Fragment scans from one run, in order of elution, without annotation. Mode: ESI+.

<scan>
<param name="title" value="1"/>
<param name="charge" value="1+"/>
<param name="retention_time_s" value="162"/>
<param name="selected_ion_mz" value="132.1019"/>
<mz>70.0654 72.0810 79.0838 88.0761 114.0911 132.1025</mz>
<intensity>0.54 0.37 0.05 1.00 0.29 0.34</intensity>
</scan>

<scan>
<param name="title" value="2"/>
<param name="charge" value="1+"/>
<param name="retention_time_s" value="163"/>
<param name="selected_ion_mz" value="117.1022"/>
<mz>55.0547 59.0494 69.8978 69.9621 72.0445 74.0965 100.0754 117.1027</mz>
<intensity>0.06 0.06 0.05 0.04 0.69 1.00 0.45 0.25</intensity>
</scan>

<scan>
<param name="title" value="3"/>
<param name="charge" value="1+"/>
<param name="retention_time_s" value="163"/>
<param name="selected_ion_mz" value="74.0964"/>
<mz>50.5539 57.0452 63.5374 74.0965</mz>
<intensity>0.02 0.37 0.02 1.00</intensity>
</scan>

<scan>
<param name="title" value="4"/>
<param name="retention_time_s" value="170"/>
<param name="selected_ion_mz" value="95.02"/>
<mz>53.9978 54.0343 55.9032 67.9528 68.0496</mz>
<intensity>1.00 0.75 0.01 0.01 0.04</intensity>
</scan>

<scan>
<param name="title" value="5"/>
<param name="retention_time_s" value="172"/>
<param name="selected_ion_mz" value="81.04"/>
<mz>53.9978 54.0343 75.9471</mz>
<intensity>0.38 1.00 0.03</intensity>
</scan>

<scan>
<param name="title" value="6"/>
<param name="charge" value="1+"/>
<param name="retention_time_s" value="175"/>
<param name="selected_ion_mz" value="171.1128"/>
<mz>55.0543 57.0574 72.0446 84.0810 89.0709 108.0805 112.0757 125.1077 154.0867 171.1135</mz>
<intensity>0.09 0.09 0.22 0.07 0.13 0.09 0.03 1.00 0.03 0.80</intensity>
</scan>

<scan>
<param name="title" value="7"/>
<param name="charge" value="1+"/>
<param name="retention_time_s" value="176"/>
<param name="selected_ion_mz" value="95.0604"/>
<mz>53.9978 54.0343 55.0419 64.9994 68.0496 69.9866 88.0753 95.0601</mz>
<intensity>1.00 0.74 0.02 0.02 0.05 0.02 0.03 0.32</intensity>
</scan>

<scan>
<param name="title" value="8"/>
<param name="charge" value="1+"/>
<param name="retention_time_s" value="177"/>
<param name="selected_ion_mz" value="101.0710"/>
<mz>55.0547 59.0607 60.0449 72.0804 101.0714</mz>
<intensity>0.04 1.00 0.22 0.11 0.03</intensity>
</scan>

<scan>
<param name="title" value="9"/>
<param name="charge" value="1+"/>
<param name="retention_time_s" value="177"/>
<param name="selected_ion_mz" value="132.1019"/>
<mz>62.0768 62.0852 70.0651 72.0805 78.9087 88.0753 114.0911 132.1026</mz>
<intensity>0.05 0.06 0.59 0.24 0.06 1.00 0.30 0.47</intensity>
</scan>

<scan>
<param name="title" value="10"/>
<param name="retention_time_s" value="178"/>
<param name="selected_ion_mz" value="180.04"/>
<mz>53.0389 56.9651 66.9052 92.9662 97.9911 105.0335 116.0023</mz>
<intensity>0.03 1.00 0.03 0.03 0.06 0.16 0.09</intensity>
</scan>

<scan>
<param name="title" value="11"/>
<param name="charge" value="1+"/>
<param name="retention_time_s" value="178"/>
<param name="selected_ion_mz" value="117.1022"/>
<mz>59.0494 72.0445 74.0964 83.9553 93.9439 100.0755 117.1027</mz>
<intensity>0.05 0.52 1.00 0.05 0.05 0.44 0.33</intensity>
</scan>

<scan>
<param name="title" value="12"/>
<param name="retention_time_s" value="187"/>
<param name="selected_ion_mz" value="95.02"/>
<mz>53.9978 54.0343 68.0497</mz>
<intensity>1.00 0.68 0.03</intensity>
</scan>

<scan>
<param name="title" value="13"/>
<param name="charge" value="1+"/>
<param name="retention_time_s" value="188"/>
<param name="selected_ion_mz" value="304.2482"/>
<mz>53.0024 55.0544 69.0701 83.0858 91.0543 111.1164 199.1684</mz>
<intensity>0.06 0.11 0.77 0.02 0.03 1.00 0.13</intensity>
</scan>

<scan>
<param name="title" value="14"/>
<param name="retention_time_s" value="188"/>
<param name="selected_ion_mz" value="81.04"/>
<mz>53.9978 54.0343</mz>
<intensity>0.26 1.00</intensity>
</scan>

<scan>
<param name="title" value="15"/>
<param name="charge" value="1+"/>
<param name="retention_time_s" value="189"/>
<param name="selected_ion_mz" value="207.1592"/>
<mz>55.0543 57.0702 83.0600 89.0597 101.0964 124.0869 133.0859 148.0869 151.0977 165.1130</mz>
<intensity>0.16 0.27 0.19 1.00 0.14 0.25 0.19 0.07 0.06 0.16</intensity>
</scan>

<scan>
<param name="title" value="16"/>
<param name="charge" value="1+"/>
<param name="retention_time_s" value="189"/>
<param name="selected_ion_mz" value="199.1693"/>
<mz>53.0024 55.0544 57.0700 69.0701 71.0492 74.0964 83.0858 111.1165 158.0813 158.1549</mz>
<intensity>0.10 0.16 0.02 1.00 0.02 0.02 0.02 0.68 0.02 0.09</intensity>
</scan>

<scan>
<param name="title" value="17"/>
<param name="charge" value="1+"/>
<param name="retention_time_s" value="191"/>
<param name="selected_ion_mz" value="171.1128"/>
<mz>55.0543 57.0573 72.0446 83.0851 84.0809 89.0712 108.0804 125.1078 126.0916 171.1134</mz>
<intensity>0.04 0.10 0.22 0.02 0.08 0.12 0.09 1.00 0.03 0.83</intensity>
</scan>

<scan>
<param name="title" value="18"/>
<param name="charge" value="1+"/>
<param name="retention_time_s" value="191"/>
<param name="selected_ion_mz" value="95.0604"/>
<mz>50.9389 53.9978 54.0343 55.0419 56.9724 68.0496 95.0601</mz>
<intensity>0.02 1.00 0.67 0.02 0.02 0.04 0.39</intensity>
</scan>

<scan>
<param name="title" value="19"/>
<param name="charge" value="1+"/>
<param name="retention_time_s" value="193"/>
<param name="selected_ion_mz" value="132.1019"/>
<mz>58.0655 70.0651 72.0809 88.0754 114.0911 132.1026</mz>
<intensity>0.05 0.54 0.43 1.00 0.33 0.30</intensity>
</scan>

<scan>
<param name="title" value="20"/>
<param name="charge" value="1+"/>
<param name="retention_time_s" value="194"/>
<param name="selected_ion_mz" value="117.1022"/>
<mz>56.9655 59.0494 72.0445 74.0964 76.0596 100.0756 117.1027</mz>
<intensity>0.05 0.06 0.69 1.00 0.06 0.76 0.36</intensity>
</scan>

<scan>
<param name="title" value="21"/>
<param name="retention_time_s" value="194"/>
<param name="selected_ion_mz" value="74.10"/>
<mz>50.2228 56.8576 57.0452 57.0700 64.3962 67.7202 74.0964</mz>
<intensity>0.02 0.01 0.41 0.02 0.02 0.02 1.00</intensity>
</scan>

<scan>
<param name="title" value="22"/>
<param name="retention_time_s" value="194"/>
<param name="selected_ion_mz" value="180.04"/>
<mz>56.9652 70.0983 73.0300 97.9911 105.0335 116.0023 129.0488</mz>
<intensity>1.00 0.03 0.03 0.05 0.16 0.13 0.03</intensity>
</scan>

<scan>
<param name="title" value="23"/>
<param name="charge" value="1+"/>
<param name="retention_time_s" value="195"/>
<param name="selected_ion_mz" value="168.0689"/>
<mz>58.0652 59.0494 86.0960 89.0596 95.0601 120.1214 123.0107 151.0976 156.0889 168.0677</mz>
<intensity>0.24 0.03 0.03 0.15 0.12 0.03 0.22 0.04 0.03 1.00</intensity>
</scan>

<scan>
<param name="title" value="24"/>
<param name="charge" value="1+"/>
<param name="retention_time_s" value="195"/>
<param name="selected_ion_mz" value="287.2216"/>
<mz>51.1766 55.0547 69.0700 74.4601 80.2056 111.1164 111.1897 114.7470 117.7277 139.3804</mz>
<intensity>0.05 0.13 1.00 0.06 0.06 0.93 0.05 0.05 0.06 0.06</intensity>
</scan>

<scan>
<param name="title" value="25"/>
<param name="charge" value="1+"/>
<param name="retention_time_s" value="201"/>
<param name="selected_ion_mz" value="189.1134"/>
<mz>62.9819 64.9274 66.0340 107.0602 142.0432 148.0866 175.9525 189.1127</mz>
<intensity>0.14 0.14 0.59 1.00 0.06 0.54 0.07 0.81</intensity>
</scan>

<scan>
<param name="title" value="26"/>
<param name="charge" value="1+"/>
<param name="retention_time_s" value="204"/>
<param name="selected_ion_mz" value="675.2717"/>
<mz>55.0543 237.0955 238.1018 250.1047 264.0834 320.1421 338.1560 380.2001 406.1828 499.2435</mz>
<intensity>0.10 0.10 0.23 0.17 0.06 0.08 0.05 1.00 0.13 0.20</intensity>
</scan>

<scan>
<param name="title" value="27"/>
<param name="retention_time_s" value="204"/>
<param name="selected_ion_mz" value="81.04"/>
<mz>53.9978 54.0343</mz>
<intensity>0.36 1.00</intensity>
</scan>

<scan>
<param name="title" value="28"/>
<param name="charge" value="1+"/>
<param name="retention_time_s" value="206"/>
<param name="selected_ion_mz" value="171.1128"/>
<mz>55.0547 57.0573 72.0446 83.0851 84.0810 89.0705 108.0804 125.1077 154.0867 171.1133</mz>
<intensity>0.10 0.10 0.31 0.03 0.08 0.15 0.05 1.00 0.03 0.85</intensity>
</scan>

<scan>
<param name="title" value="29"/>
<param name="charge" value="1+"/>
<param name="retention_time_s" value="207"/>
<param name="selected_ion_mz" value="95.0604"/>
<mz>53.9977 54.0342 65.0531 68.0496 95.0609</mz>
<intensity>1.00 0.82 0.02 0.02 0.22</intensity>
</scan>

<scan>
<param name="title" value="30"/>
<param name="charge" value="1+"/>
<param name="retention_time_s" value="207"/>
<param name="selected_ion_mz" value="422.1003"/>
<mz>126.0459 139.0544 167.0737 230.0370 258.0304 286.0276 318.0546 346.0839 376.0555 422.1016</mz>
<intensity>0.09 0.17 0.24 0.44 1.00 0.87 0.44 0.08 0.16 0.15</intensity>
</scan>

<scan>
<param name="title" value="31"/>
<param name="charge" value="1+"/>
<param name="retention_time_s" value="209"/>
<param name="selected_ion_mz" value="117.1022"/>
<mz>65.9577 72.0446 74.0965 74.9532 100.0754 117.1014</mz>
<intensity>0.04 0.50 1.00 0.05 0.37 0.13</intensity>
</scan>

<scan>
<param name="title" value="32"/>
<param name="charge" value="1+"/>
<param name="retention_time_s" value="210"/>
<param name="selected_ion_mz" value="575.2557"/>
<mz>108.0443 233.0788 235.0795 248.0871 249.0945 250.1041 276.1170 292.1490 440.2266 456.2190</mz>
<intensity>0.11 0.09 0.11 0.21 0.09 0.56 0.25 0.10 1.00 0.34</intensity>
</scan>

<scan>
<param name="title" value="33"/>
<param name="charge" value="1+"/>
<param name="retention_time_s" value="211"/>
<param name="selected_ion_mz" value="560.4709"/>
<mz>489.2293 515.4121 516.4124 517.4155 532.4371 533.4408 534.4468 537.4002 538.3947 560.4737</mz>
<intensity>0.05 1.00 0.34 0.10 0.96 0.33 0.09 0.09 0.03 0.22</intensity>
</scan>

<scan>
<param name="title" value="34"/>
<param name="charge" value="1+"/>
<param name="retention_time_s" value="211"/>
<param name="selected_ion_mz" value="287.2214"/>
<mz>53.0026 55.0547 68.9069 69.0700 111.1164 130.0305</mz>
<intensity>0.08 0.19 0.04 1.00 0.93 0.04</intensity>
</scan>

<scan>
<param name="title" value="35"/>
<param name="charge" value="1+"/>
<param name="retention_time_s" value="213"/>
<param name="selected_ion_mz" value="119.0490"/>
<mz>65.0387 80.2540 91.0543 119.0493</mz>
<intensity>0.34 0.06 1.00 0.39</intensity>
</scan>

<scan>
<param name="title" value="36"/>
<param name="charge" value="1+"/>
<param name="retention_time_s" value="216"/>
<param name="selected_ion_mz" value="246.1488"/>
<mz>76.0709 94.0650 103.0476 111.0442 128.0493 146.0600 158.0964 186.0905 204.1022 246.1485</mz>
<intensity>0.02 0.31 0.02 1.00 0.03 0.27 0.03 0.19 0.18 0.19</intensity>
</scan>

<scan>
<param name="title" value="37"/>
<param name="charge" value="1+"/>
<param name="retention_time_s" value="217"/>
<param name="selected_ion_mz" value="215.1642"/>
<mz>59.0494 67.0544 69.0699 71.0492 72.0810 85.0650 95.0495 95.0856 113.0600 201.8508</mz>
<intensity>0.06 0.30 0.09 0.11 0.11 0.42 0.06 0.04 1.00 0.05</intensity>
</scan>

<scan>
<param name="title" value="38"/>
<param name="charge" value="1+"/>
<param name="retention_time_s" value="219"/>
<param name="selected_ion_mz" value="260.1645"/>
<mz>53.0389 94.0649 111.0441 113.0590 141.0544 146.0603 158.0965 186.0910 204.1026 260.1632</mz>
<intensity>0.03 0.47 1.00 0.03 0.03 0.05 0.04 0.13 0.14 0.12</intensity>
</scan>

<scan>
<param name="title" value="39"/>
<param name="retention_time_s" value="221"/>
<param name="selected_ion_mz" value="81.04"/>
<mz>53.9978 54.0343 57.9729 62.9596 75.0265</mz>
<intensity>0.42 1.00 0.02 0.02 0.02</intensity>
</scan>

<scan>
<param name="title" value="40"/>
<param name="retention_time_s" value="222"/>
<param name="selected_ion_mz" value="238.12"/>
<mz>64.9275 65.0387 91.0544 92.0575 119.0496 120.0527 173.8703 191.8781 214.8945 214.9157</mz>
<intensity>0.54 0.02 0.10 0.10 0.22 0.44 0.06 1.00 0.53 0.02</intensity>
</scan>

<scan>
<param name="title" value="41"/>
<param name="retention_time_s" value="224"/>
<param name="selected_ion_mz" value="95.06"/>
<mz>53.9978 54.0343 65.0387 67.0294 67.0544 74.0130 81.0218 95.0600</mz>
<intensity>1.00 0.83 0.02 0.02 0.11 0.02 0.02 0.14</intensity>
</scan>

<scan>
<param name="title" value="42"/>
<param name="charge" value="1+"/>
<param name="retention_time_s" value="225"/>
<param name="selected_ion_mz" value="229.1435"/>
<mz>55.0547 67.0544 83.0492 85.0650 95.0855 103.0387 113.0236 113.0601 141.0907 151.0761</mz>
<intensity>0.18 0.04 1.00 0.04 0.07 0.06 0.06 0.08 0.14 0.09</intensity>
</scan>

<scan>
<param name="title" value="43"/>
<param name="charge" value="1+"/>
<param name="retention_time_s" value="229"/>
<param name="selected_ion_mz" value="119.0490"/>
<mz>50.0776 64.0282 65.0386 67.0539 71.0038 78.8781 91.0543 109.0655 114.0033 119.0497</mz>
<intensity>0.02 0.02 0.33 0.04 0.02 0.02 1.00 0.04 0.02 0.36</intensity>
</scan>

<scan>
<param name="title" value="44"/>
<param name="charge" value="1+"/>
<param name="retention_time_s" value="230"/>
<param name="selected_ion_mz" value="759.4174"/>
<mz>55.0547 83.0851 120.0814 121.0887 134.0963 138.0909 162.0923 180.1018 305.1859 342.1548</mz>
<intensity>0.04 0.03 0.22 0.18 0.03 0.12 0.05 1.00 0.06 0.15</intensity>
</scan>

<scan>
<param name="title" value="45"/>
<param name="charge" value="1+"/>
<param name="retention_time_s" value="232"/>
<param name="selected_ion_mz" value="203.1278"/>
<mz>57.0700 59.0494 67.0544 83.0492 87.0441 101.0597 111.0441 119.0855 129.0543 185.1172</mz>
<intensity>0.05 0.14 0.04 0.03 0.15 0.50 1.00 0.03 0.03 0.07</intensity>
</scan>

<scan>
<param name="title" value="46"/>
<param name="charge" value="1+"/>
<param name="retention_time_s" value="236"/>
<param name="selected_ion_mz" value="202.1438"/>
<mz>55.0547 62.0597 82.9675 91.0544 97.1011 102.0910 114.1281 156.1390 160.1329 167.1071</mz>
<intensity>0.09 0.01 0.01 0.01 0.02 0.02 1.00 0.21 0.18 0.02</intensity>
</scan>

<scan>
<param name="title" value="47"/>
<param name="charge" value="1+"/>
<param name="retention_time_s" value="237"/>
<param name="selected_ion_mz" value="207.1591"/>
<mz>53.0027 55.0547 57.0702 59.0495 73.0650 89.0595 91.0544 101.0964 131.1075 133.0859</mz>
<intensity>0.06 0.04 0.08 0.20 1.00 0.23 0.04 0.04 0.06 0.04</intensity>
</scan>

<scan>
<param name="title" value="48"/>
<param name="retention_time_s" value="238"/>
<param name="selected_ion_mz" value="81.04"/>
<mz>53.0393 53.9977 54.0343</mz>
<intensity>0.02 0.34 1.00</intensity>
</scan>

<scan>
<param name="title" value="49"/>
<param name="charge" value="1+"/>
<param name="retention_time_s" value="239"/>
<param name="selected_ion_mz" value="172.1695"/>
<mz>53.0023 57.0702 60.0445 74.0964 116.1068 130.1586 153.0363 164.9261 170.1285 172.1693</mz>
<intensity>0.01 0.09 0.23 0.03 0.22 0.16 0.01 0.01 0.01 1.00</intensity>
</scan>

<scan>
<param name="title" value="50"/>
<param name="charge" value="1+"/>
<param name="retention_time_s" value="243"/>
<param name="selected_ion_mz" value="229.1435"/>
<mz>55.0545 67.0544 79.0538 83.0493 91.0546 93.0700 95.0856 111.0809 113.0590 141.0909</mz>
<intensity>0.24 0.16 0.12 1.00 0.22 0.14 0.08 0.23 0.21 0.20</intensity>
</scan>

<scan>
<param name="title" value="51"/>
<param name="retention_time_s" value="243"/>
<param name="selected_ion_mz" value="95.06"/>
<mz>53.9980 54.0341 55.0423 67.0544 68.0496 95.0605</mz>
<intensity>1.00 0.67 0.02 0.04 0.02 0.14</intensity>
</scan>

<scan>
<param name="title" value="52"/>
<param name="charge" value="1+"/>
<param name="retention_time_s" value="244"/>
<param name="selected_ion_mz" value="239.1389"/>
<mz>67.0545 80.0492 82.0652 84.0810 106.0651 119.0734 134.0963 193.1331 197.1288 239.1376</mz>
<intensity>0.04 0.09 0.03 0.20 0.04 0.03 1.00 0.04 0.20 0.11</intensity>
</scan>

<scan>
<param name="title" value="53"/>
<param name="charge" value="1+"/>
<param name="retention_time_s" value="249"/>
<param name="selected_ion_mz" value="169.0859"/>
<mz>69.0336 79.0545 81.0697 99.0801 109.0646 111.0443 123.0807 127.0751 151.0746 169.0851</mz>
<intensity>0.33 0.10 0.23 0.17 0.52 1.00 0.45 0.54 0.14 0.73</intensity>
</scan>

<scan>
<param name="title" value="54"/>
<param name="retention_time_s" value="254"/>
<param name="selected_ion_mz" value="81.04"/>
<mz>50.9213 53.9978 54.0343 66.9057 68.0188 72.0631</mz>
<intensity>0.02 0.32 1.00 0.02 0.02 0.02</intensity>
</scan>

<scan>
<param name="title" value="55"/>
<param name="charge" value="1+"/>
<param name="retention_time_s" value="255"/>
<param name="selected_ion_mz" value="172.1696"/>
<mz>53.0023 55.0180 57.0702 60.0445 62.9293 74.0964 97.0649 116.1068 130.1588 172.1693</mz>
<intensity>0.03 0.08 0.11 0.17 0.01 0.01 0.08 0.22 0.16 1.00</intensity>
</scan>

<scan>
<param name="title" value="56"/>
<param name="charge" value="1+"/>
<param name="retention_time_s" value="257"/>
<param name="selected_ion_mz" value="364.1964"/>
<mz>85.0286 91.0544 93.0700 95.0126 95.0856 107.0856 135.1168 141.0178 153.1277 160.1197</mz>
<intensity>0.18 0.41 0.69 0.17 0.36 0.93 1.00 0.30 0.76 0.18</intensity>
</scan>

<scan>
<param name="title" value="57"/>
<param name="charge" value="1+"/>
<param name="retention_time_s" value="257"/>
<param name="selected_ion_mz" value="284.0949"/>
<mz>56.0499 74.0239 75.0264 84.0443 91.0543 102.0546 144.0813 166.0524 174.0919 220.0963</mz>
<intensity>0.22 0.18 0.05 0.05 1.00 0.04 0.12 0.19 0.24 0.68</intensity>
</scan>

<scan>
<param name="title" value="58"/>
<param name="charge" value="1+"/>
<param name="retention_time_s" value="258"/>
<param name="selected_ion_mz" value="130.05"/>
<mz>53.0389 56.0499 84.0445 103.0546 130.0511</mz>
<intensity>0.04 0.11 1.00 0.13 0.11</intensity>
</scan>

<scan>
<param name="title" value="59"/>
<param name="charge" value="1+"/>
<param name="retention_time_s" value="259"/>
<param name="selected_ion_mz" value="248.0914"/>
<mz>56.0497 65.0387 84.0443 85.0479 91.0542 92.0579 102.0546 130.0501 136.0754 137.0788</mz>
<intensity>0.09 0.05 1.00 0.01 0.75 0.03 0.11 0.87 0.02 0.04</intensity>
</scan>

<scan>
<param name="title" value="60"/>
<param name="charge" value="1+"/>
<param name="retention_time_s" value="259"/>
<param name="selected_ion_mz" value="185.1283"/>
<mz>69.0335 70.0655 98.0601 100.0753 125.1076 126.0916 143.1187 149.0423 167.0537 185.1290</mz>
<intensity>0.06 0.14 0.59 0.04 0.18 1.00 0.10 0.03 0.02 0.19</intensity>
</scan>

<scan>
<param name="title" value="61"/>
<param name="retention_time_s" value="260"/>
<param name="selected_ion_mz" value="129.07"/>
<mz>56.0497 83.0605 88.0753</mz>
<intensity>0.10 1.00 0.01</intensity>
</scan>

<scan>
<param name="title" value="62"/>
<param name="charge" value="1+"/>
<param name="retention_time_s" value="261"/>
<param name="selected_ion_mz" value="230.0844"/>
<mz>53.0389 81.0335 94.0413 95.0495 97.0103 111.0441 125.0054 126.0135 139.0220 185.0262</mz>
<intensity>0.05 0.71 0.03 0.05 0.05 0.21 0.85 0.07 0.10 1.00</intensity>
</scan>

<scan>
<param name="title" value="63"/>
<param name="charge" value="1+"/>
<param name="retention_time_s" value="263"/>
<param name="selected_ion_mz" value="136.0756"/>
<mz>65.0387 91.0542 95.9363 136.0754</mz>
<intensity>0.02 1.00 0.02 0.14</intensity>
</scan>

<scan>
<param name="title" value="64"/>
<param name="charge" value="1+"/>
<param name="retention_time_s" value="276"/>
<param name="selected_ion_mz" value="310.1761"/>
<mz>83.0601 84.0445 85.0287 91.0544 129.0655 130.0502 136.0755 147.0767 248.0908 265.1166</mz>
<intensity>0.07 0.68 0.38 0.42 0.12 1.00 0.12 0.11 0.07 0.14</intensity>
</scan>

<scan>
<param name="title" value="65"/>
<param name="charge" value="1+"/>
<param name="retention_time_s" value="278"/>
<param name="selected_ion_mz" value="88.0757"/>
<mz>53.0026 53.0389 59.0735 70.0650 71.0492 88.0753</mz>
<intensity>0.02 0.06 0.01 0.86 0.03 1.00</intensity>
</scan>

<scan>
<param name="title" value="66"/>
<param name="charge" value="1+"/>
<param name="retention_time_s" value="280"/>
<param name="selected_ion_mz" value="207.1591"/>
<mz>55.0547 57.0702 59.0494 89.0595 101.0964 107.0698 132.0522 133.0858 151.0976 165.1150</mz>
<intensity>0.26 0.30 0.13 1.00 0.15 0.06 0.07 0.17 0.13 0.08</intensity>
</scan>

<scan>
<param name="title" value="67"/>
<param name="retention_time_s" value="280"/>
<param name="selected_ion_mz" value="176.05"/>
<mz>58.9952 59.0494 61.0108 84.0444 94.0416 97.0766 102.0371 130.0556 159.0472 176.0499</mz>
<intensity>0.03 0.03 0.04 0.03 0.03 0.06 1.00 0.31 0.04 0.11</intensity>
</scan>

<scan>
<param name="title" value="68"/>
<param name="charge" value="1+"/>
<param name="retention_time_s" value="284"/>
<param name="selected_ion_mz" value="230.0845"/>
<mz>53.0391 81.0337 95.0495 97.0104 111.0442 125.0055 126.0137 139.0206 185.0263 230.0838</mz>
<intensity>0.04 0.67 0.03 0.04 0.21 0.83 0.06 0.11 1.00 0.03</intensity>
</scan>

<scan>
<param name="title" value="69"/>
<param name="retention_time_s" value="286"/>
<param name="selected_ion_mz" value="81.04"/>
<mz>53.9978 54.0343 54.0726</mz>
<intensity>0.26 1.00 0.02</intensity>
</scan>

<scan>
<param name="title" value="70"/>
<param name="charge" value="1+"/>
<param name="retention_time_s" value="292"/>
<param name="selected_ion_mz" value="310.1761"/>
<mz>83.0601 84.0445 85.0287 91.0544 129.0656 130.0502 136.0755 147.0767 248.0900 265.1160</mz>
<intensity>0.07 0.67 0.13 0.42 0.12 1.00 0.13 0.10 0.07 0.14</intensity>
</scan>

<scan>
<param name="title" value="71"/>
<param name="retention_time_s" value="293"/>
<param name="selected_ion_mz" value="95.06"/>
<mz>53.9978 54.0343 66.0421 67.0294 67.0497 68.0497 95.0601</mz>
<intensity>1.00 0.68 0.03 0.03 0.03 0.03 0.26</intensity>
</scan>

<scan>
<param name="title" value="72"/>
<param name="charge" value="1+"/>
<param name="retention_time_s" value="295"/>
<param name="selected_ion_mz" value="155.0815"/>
<mz>54.0342 68.0498 81.0447 94.0416 95.0602 109.0765 114.0669 114.0912 137.0716 155.0821</mz>
<intensity>0.02 0.08 0.02 0.02 1.00 0.13 0.04 0.16 0.55 0.22</intensity>
</scan>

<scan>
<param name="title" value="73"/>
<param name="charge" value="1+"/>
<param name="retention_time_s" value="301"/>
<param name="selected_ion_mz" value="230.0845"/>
<mz>81.0337 111.0443 125.0055 126.0139 130.0500 139.0206 176.0495 185.0263 212.1026 217.1202</mz>
<intensity>0.66 0.21 0.83 0.07 0.13 0.11 0.06 1.00 0.14 0.05</intensity>
</scan>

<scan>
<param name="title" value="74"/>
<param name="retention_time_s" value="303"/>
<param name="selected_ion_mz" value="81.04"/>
<mz>53.9978 54.0343</mz>
<intensity>0.35 1.00</intensity>
</scan>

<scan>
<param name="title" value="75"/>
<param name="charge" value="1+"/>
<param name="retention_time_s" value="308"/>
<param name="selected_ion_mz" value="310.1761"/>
<mz>83.0601 84.0445 85.0286 91.0544 129.0655 130.0502 136.0755 147.0768 248.0907 265.1203</mz>
<intensity>0.07 0.62 0.22 0.43 0.13 1.00 0.13 0.10 0.07 0.13</intensity>
</scan>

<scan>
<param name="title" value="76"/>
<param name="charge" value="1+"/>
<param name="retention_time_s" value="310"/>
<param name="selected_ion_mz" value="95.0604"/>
<mz>53.9978 54.0343 55.0423 67.0289 67.0539 68.0497 74.0541 95.0602</mz>
<intensity>1.00 0.56 0.01 0.03 0.04 0.02 0.02 0.29</intensity>
</scan>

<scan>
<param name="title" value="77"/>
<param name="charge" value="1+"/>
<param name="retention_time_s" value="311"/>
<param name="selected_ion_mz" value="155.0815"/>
<mz>54.0342 68.0497 81.0447 94.0416 95.0601 109.0762 114.0668 114.0909 137.0714 155.0818</mz>
<intensity>0.02 0.09 0.01 0.02 1.00 0.15 0.05 0.11 0.58 0.18</intensity>
</scan>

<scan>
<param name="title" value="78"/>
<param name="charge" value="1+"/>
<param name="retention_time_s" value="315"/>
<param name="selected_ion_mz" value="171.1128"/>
<mz>56.0500 57.0575 72.0447 84.0445 84.0810 96.0158 108.0807 125.1078 130.0501 171.1134</mz>
<intensity>0.06 0.11 0.09 0.53 0.08 0.05 0.09 1.00 0.28 0.84</intensity>
</scan>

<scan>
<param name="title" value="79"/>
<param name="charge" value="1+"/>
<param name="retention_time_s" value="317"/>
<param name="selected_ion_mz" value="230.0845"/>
<mz>53.0389 81.0337 95.0498 97.0107 111.0443 125.0056 126.0139 139.0204 185.0263 230.0839</mz>
<intensity>0.04 0.69 0.04 0.04 0.19 0.86 0.06 0.10 1.00 0.03</intensity>
</scan>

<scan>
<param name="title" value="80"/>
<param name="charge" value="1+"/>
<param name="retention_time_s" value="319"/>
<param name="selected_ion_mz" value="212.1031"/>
<mz>58.0656 72.0811 83.0607 90.0912 96.0685 109.0763 123.0107 124.0866 166.0974 170.0924</mz>
<intensity>0.15 0.11 0.23 0.08 0.09 0.22 0.12 1.00 0.21 0.20</intensity>
</scan>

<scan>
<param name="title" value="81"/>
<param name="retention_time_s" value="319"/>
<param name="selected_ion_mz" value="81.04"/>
<mz>53.9978 54.0343 54.9351 72.0735 76.9020 78.0580</mz>
<intensity>0.31 1.00 0.02 0.02 0.02 0.02</intensity>
</scan>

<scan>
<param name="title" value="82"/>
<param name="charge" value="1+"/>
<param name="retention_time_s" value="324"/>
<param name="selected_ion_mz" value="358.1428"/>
<mz>96.0440 121.0106 140.0160 149.0054 166.0323 208.0440 225.0696 271.0730 295.0740 313.0837</mz>
<intensity>0.16 0.16 1.00 0.19 0.76 0.91 0.20 0.36 0.12 0.21</intensity>
</scan>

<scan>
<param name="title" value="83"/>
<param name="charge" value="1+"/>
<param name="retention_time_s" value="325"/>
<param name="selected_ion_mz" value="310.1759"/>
<mz>83.0600 84.0445 85.0285 91.0543 129.0654 130.0501 136.0754 147.0767 248.0900 265.1156</mz>
<intensity>0.06 0.71 0.07 0.44 0.14 1.00 0.14 0.12 0.09 0.13</intensity>
</scan>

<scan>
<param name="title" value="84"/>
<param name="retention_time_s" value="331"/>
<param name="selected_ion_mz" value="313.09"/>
<mz>96.0444 121.0104 133.0523 140.0163 149.0057 166.0324 182.0268 208.0416 225.0697 271.0736</mz>
<intensity>0.32 0.14 0.10 1.00 0.18 0.59 0.14 0.77 0.08 0.20</intensity>
</scan>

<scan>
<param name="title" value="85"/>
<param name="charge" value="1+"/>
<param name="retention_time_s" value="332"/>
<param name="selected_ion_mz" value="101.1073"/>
<mz>55.0545 56.0499 57.0575 58.0657 59.0607 60.0449 72.0806 84.0810 101.1070</mz>
<intensity>0.33 0.04 0.05 0.16 0.61 0.04 1.00 0.05 0.08</intensity>
</scan>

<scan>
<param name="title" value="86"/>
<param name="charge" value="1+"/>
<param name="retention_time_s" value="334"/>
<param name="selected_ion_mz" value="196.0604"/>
<mz>55.0183 65.0388 93.0334 98.9839 100.0754 121.0281 169.1332 196.0596</mz>
<intensity>0.01 0.21 0.03 0.03 0.12 1.00 0.09 0.01</intensity>
</scan>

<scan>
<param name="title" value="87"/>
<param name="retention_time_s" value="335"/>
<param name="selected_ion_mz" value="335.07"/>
<mz>92.9832 110.0969 133.0014 188.8393 195.9920 204.0086 206.0243 247.0525 293.0556 335.0685</mz>
<intensity>0.10 0.05 0.12 0.05 0.21 0.07 0.20 0.08 0.10 1.00</intensity>
</scan>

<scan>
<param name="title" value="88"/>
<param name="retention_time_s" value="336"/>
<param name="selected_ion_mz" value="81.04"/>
<mz>50.9134 53.9978 54.0343 55.0794 60.9119</mz>
<intensity>0.02 0.42 1.00 0.02 0.02</intensity>
</scan>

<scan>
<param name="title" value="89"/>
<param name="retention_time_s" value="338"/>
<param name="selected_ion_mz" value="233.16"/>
<mz>83.9145 85.0285 86.0317 89.0723 94.0926 174.0835 190.9163 233.1594</mz>
<intensity>0.04 1.00 0.48 0.04 0.04 0.09 0.05 0.61</intensity>
</scan>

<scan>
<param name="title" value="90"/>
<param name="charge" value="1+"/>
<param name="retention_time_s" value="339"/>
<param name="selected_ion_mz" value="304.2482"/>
<mz>53.0027 55.0547 69.0700 83.0858 84.0444 85.0288 103.0546 111.1164 130.0655 199.1684</mz>
<intensity>0.07 0.14 0.73 0.02 0.02 0.04 0.03 1.00 0.28 0.12</intensity>
</scan>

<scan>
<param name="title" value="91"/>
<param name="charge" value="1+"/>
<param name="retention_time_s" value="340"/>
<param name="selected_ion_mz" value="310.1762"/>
<mz>56.0500 83.0600 84.0445 91.0544 129.0654 130.0501 136.0753 147.0767 248.0907 265.1201</mz>
<intensity>0.04 0.07 0.74 0.43 0.13 1.00 0.13 0.12 0.07 0.14</intensity>
</scan>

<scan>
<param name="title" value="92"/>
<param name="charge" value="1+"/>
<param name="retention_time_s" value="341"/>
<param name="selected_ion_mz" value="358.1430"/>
<mz>96.0440 121.0103 140.0159 149.0054 166.0319 208.0439 225.0695 271.0732 295.0741 313.0840</mz>
<intensity>0.22 0.12 1.00 0.18 0.61 0.84 0.14 0.39 0.13 0.25</intensity>
</scan>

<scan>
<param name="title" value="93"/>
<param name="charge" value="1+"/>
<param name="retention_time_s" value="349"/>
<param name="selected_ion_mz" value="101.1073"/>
<mz>55.0547 56.0498 57.0578 58.0655 59.0606 60.0447 72.0810 84.0808 101.1070</mz>
<intensity>0.31 0.05 0.05 0.17 0.39 0.04 1.00 0.05 0.08</intensity>
</scan>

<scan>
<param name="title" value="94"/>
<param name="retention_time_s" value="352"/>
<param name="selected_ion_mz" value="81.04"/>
<mz>53.9978 54.0343 57.0353</mz>
<intensity>0.30 1.00 0.02</intensity>
</scan>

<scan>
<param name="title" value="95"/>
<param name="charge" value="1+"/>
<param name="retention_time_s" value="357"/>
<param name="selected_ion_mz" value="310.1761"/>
<mz>83.0600 84.0445 91.0544 129.0655 130.0501 136.0754 147.0766 247.1075 248.0905 265.1162</mz>
<intensity>0.05 0.71 0.47 0.14 1.00 0.14 0.12 0.05 0.08 0.13</intensity>
</scan>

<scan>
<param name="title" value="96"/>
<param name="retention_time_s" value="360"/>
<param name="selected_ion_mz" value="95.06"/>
<mz>53.9978 54.0343 68.0496 75.0141 95.0601</mz>
<intensity>1.00 0.72 0.10 0.02 0.64</intensity>
</scan>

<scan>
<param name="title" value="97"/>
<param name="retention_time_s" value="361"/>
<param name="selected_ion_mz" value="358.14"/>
<mz>96.0443 121.0103 140.0161 149.0056 166.0317 208.0409 225.0695 271.0734 295.0740 313.0839</mz>
<intensity>0.23 0.07 1.00 0.10 0.62 0.86 0.09 0.39 0.19 0.22</intensity>
</scan>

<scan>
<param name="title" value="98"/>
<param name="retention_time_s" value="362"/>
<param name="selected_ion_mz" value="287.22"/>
<mz>65.0476 69.0699 111.1162 123.0534 152.0320 169.0580 224.9063 242.0793 253.1326 270.0734</mz>
<intensity>0.08 0.44 0.65 0.51 0.20 0.17 0.09 0.20 0.09 1.00</intensity>
</scan>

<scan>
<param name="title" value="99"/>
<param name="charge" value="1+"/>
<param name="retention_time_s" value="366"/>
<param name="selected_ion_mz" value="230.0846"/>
<mz>53.0390 81.0337 95.0494 97.0103 111.0443 125.0055 126.0135 139.0204 185.0263 230.0839</mz>
<intensity>0.05 0.59 0.04 0.04 0.19 0.82 0.05 0.11 1.00 0.02</intensity>
</scan>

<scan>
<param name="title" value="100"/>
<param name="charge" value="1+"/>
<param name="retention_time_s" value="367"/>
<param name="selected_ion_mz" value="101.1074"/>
<mz>55.0547 56.0499 57.0579 58.0655 59.0606 60.0447 72.0810 84.0808 101.1078</mz>
<intensity>0.29 0.04 0.06 0.16 0.30 0.02 1.00 0.05 0.08</intensity>
</scan>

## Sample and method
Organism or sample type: Homo sapiens
MS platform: Q Exactive
Smoking: ExSmoker
Extract: chloroform/methanol/water (1:3:1)
Material: urine
Clinical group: resistant hypertension patients
Method: pHILIC, Q Exactive, positive mode MS/MS
Dataset: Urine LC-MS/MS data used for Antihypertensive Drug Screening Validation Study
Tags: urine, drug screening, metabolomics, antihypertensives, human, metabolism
